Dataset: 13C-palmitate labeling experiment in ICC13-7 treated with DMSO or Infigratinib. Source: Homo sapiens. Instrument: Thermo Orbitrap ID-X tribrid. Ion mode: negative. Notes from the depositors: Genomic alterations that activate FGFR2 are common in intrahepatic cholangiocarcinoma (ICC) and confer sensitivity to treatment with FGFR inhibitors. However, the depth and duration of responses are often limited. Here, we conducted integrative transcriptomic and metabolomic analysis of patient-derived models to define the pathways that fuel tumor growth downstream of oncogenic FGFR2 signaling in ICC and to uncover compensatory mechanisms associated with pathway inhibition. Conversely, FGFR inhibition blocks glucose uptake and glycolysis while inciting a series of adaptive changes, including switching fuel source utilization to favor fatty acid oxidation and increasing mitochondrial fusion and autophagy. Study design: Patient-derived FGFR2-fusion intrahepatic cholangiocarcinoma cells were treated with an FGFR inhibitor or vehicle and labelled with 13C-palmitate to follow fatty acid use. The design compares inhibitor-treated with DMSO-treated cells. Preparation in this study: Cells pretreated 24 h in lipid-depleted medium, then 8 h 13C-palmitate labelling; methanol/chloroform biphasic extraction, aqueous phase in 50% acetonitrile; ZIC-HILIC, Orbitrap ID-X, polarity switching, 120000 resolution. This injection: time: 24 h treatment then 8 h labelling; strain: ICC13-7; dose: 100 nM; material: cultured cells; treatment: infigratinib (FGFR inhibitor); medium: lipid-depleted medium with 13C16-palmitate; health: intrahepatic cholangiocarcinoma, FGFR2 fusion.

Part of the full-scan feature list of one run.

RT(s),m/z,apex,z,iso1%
476,76.970,1.3e6,-,-
476,152.002,1.8e5,1,3
476,176.043,1.7e5,-,-
476,160.062,1.0e5,-,-
477,175.043,8.0e5,1,6
479,187.042,8.5e5,-,-
479,124.991,7.4e5,-,-
479,116.929,7.0e5,-,-
479,367.143,2.2e5,-,-
479,403.164,1.8e5,1,17
479,186.046,1.7e5,-,-
479,103.040,8.9e4,-,-
480,116.929,2.1e5,-,-
480,176.043,2.0e5,-,-
480,157.051,1.6e5,-,-
483,76.970,1.3e6,-,-
483,128.035,3.4e5,-,-
483,204.070,1.4e5,1,8
483,152.002,1.3e5,1,4
483,147.045,1.1e5,1,10
483,193.072,8.6e4,-,-
484,174.099,1.1e6,-,-
484,124.991,8.3e5,-,-
484,176.047,2.9e5,-,-
484,100.986,9.0e4,-,-
488,212.075,9.8e5,-,-
488,116.929,8.0e5,-,-
488,134.895,5.1e5,-,-
488,176.043,1.9e5,-,-
488,96.970,1.2e5,-,-
488,233.046,9.9e4,-,-
488,385.153,9.6e4,-,-
489,175.043,1.4e6,1,6
489,174.099,3.7e5,-,-
489,124.991,2.8e5,-,-
489,165.075,1.2e5,1,15
489,136.892,9.6e4,-,-
493,134.895,9.1e5,-,-
493,174.099,7.0e5,-,-
493,515.219,6.7e5,1,15
493,80.917,6.0e5,-,-
493,136.892,2.7e5,-,-
493,176.047,2.6e5,-,-
493,505.187,8.5e4,-,-
494,164.072,5.6e5,1,10
494,124.991,1.8e5,-,-
494,174.099,1.6e5,-,-
498,134.895,1.5e6,-,-
498,164.072,1.3e6,1,4
498,76.970,1.2e6,-,-
498,116.929,7.0e5,-,-
498,307.112,4.5e5,-,-
498,98.967,1.1e5,-,-
498,100.986,9.7e4,-,-
499,124.991,7.4e5,1,2
499,134.895,4.1e5,-,-
499,164.072,3.4e5,-,-
503,287.122,7.8e5,-,-
503,116.929,6.0e5,-,-
503,78.919,5.6e5,-,-
503,136.892,5.0e5,-,-
503,187.042,3.0e5,-,-
503,135.895,1.8e5,-,-
503,157.051,9.8e4,-,-
504,175.043,8.4e5,1,1
504,124.991,1.9e5,1,8
504,116.929,1.6e5,-,-
508,134.895,1.5e6,-,-
508,136.892,4.7e5,-,-
508,193.054,3.8e5,-,-
508,137.105,2.3e5,-,-
508,308.115,2.2e5,-,-
508,94.981,1.3e5,-,-
508,351.102,1.2e5,-,-
508,229.135,1.0e5,-,-
509,131.091,9.1e4,-,-
513,124.991,7.2e5,-,-
513,131.091,5.7e5,1,3
513,176.047,3.2e5,-,-
513,134.895,5.3e5,-,-
513,176.043,2.5e5,-,-
513,131.091,2.5e5,1,8
513,121.051,1.6e5,1,4
517,137.104,1.1e6,-,-
517,136.892,4.2e5,-,-
517,160.098,4.1e5,1,7
517,204.088,2.7e5,1,11
517,160.125,2.7e5,-,-
517,204.115,2.6e5,1,8
517,158.119,2.3e5,1,9
517,202.109,2.1e5,1,9
517,266.116,1.9e5,1,6
517,103.040,8.2e4,-,-
518,131.091,6.9e5,1,2
518,151.026,6.6e5,1,5
522,301.057,9.8e5,1,12
522,128.035,8.3e5,1,3
522,239.067,5.4e5,-,-
522,203.090,3.2e5,-,-
522,241.064,1.6e5,-,-
523,175.043,1.3e6,1,6
523,137.104,2.7e5,-,-
523,124.992,1.4e5,1,10
523,116.929,1.1e5,-,-
527,128.035,1.0e6,-,-
527,134.895,6.2e5,-,-
527,151.026,3.6e5,-,-
527,121.051,1.4e5,-,-
531,371.154,1.5e6,1,11
531,299.122,5.9e5,1,8
531,193.054,4.3e5,-,-
531,407.131,2.1e5,1,8
532,124.991,6.5e5,-,-
532,176.047,2.9e5,-,-
536,323.099,1.0e6,1,8
536,137.105,8.9e5,-,-
536,71.025,7.3e5,-,-
536,131.091,5.4e5,1,3
536,143.057,4.6e5,-,-
536,419.187,3.4e5,-,-
536,167.034,2.5e5,-,-
536,176.043,2.4e5,-,-
536,134.896,2.0e5,-,-
536,333.128,1.9e5,-,-
536,227.090,1.6e5,-,-
536,575.251,1.2e5,-,-
536,288.119,1.1e5,-,-
536,177.063,1.0e5,-,-
536,169.031,9.7e4,-,-
536,659.283,8.2e4,1,20
537,175.043,1.5e6,1,1
537,134.895,1.3e6,1,1
537,116.928,1.4e5,-,-
537,151.026,9.9e4,-,-
541,131.057,1.2e6,1,5
541,247.041,6.4e5,1,7
541,395.131,4.1e5,1,8
541,135.895,4.2e5,1,0
541,137.105,4.0e5,-,-
541,131.091,2.1e5,-,-
541,167.034,1.2e5,-,-
545,215.090,8.3e5,-,-
545,137.104,6.8e5,-,-
545,116.929,3.9e5,-,-
545,132.900,1.8e5,-,-
545,257.070,1.2e5,-,-
545,479.163,1.1e5,1,15
545,119.035,9.2e4,-,-
546,134.895,1.5e6,1,11
546,124.991,1.0e5,-,-
550,258.075,1.2e6,-,-
550,251.066,2.7e5,-,-
550,236.060,1.8e5,-,-
550,175.044,1.7e5,-,-
554,431.187,6.5e5,1,10
554,135.895,5.0e5,-,-
554,143.057,3.5e5,1,5
554,148.044,2.6e5,1,6
554,124.991,2.4e5,-,-
554,467.163,1.6e5,-,-
554,130.088,1.2e5,-,-
555,129.039,7.6e5,1,9
559,76.970,7.7e5,-,-
559,260.072,5.0e5,1,9
559,351.141,1.7e5,-,-
559,259.078,1.3e5,1,24
559,503.219,1.1e5,1,18
559,340.107,1.1e5,-,-
559,150.017,9.7e4,-,-
559,177.040,8.2e4,-,-
560,130.087,1.0e6,1,7
560,148.044,8.0e5,1,5
560,135.895,4.5e5,1,7
560,164.012,2.0e5,-,-
560,132.900,1.9e5,-,-
560,132.049,9.5e4,-,-
563,154.058,2.4e5,-,-
564,134.895,1.6e6,1,1
564,175.043,9.3e5,1,14
564,148.044,5.5e5,1,4
564,135.895,1.7e5,1,17
568,128.037,2.6e5,-,-
568,460.197,2.4e5,-,-
568,94.982,1.0e5,-,-
569,116.929,1.3e5,-,-
573,129.039,7.2e5,1,4
573,136.892,6.4e5,-,-
573,476.193,6.4e5,-,-
573,216.114,6.0e5,-,-
573,203.083,5.7e5,1,11
573,449.163,2.6e5,-,-
573,259.073,2.1e5,-,-
573,525.221,1.7e5,-,-
573,154.058,1.1e5,-,-
573,453.188,1.0e5,-,-
577,134.895,1.4e6,-,-
577,175.043,1.4e6,-,-
577,513.221,1.8e5,-,-
577,478.189,1.0e5,-,-
578,136.892,1.3e5,-,-
